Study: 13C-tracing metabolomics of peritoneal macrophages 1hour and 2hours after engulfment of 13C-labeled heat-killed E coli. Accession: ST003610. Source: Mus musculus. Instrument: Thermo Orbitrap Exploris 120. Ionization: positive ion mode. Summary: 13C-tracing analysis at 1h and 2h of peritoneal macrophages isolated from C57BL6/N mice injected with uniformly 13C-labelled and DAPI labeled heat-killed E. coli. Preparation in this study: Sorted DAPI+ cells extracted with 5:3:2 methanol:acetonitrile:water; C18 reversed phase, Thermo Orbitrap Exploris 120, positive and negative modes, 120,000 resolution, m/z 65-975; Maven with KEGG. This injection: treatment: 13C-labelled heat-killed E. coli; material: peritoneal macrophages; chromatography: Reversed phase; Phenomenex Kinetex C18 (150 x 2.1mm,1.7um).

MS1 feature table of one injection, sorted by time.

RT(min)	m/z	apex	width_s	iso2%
1.92	232.137	2.4e5	2	-
1.92	130.522	2.1e5	13	-
1.92	140.996	8.5e4	12	-
1.92	233.078	6.8e4	2	-
1.92	183.078	5.8e4	2	-
1.92	253.177	4.8e4	3	-
1.92	215.983	4.7e4	8	-
1.92	186.981	2.6e5	14	-
1.92	91.505	2.3e5	15	-
1.92	790.559	1.8e5	12	-
1.92	176.952	6.6e4	6	-
1.92	183.138	6.5e4	8	-
1.92	353.146	5.5e4	1	-
1.92	346.009	5.1e4	11	-
1.92	526.294	4.6e4	4	-
1.92	216.196	3.8e4	1	-
1.93	112.520	2.5e5	11	-
1.93	213.185	1.3e5	4	-
1.93	219.195	9.0e4	2	-
1.93	133.530	6.3e4	9	-
1.93	383.204	5.4e4	11	-
1.93	335.106	5.3e4	1	-
1.93	141.091	4.5e4	12	-
1.93	200.164	4.4e4	2	-
1.93	130.533	1.8e5	13	-
1.93	295.152	7.4e4	2	-
1.93	318.191	3.9e4	2	-
1.93	113.017	4.1e5	12	-
1.93	132.035	1.0e5	9	-
1.93	386.290	5.3e4	1	-
1.93	415.317	4.1e4	2	-
1.93	423.236	4.1e4	2	-
1.94	111.522	7.2e5	12	-
1.94	226.180	4.7e5	2	-
1.94	244.191	3.7e5	2	-
1.94	266.173	2.1e5	2	-
1.94	114.017	1.2e5	10	-
1.94	209.013	1.0e5	11	-
1.94	119.528	6.4e4	11	-
1.94	135.081	5.1e4	1	-
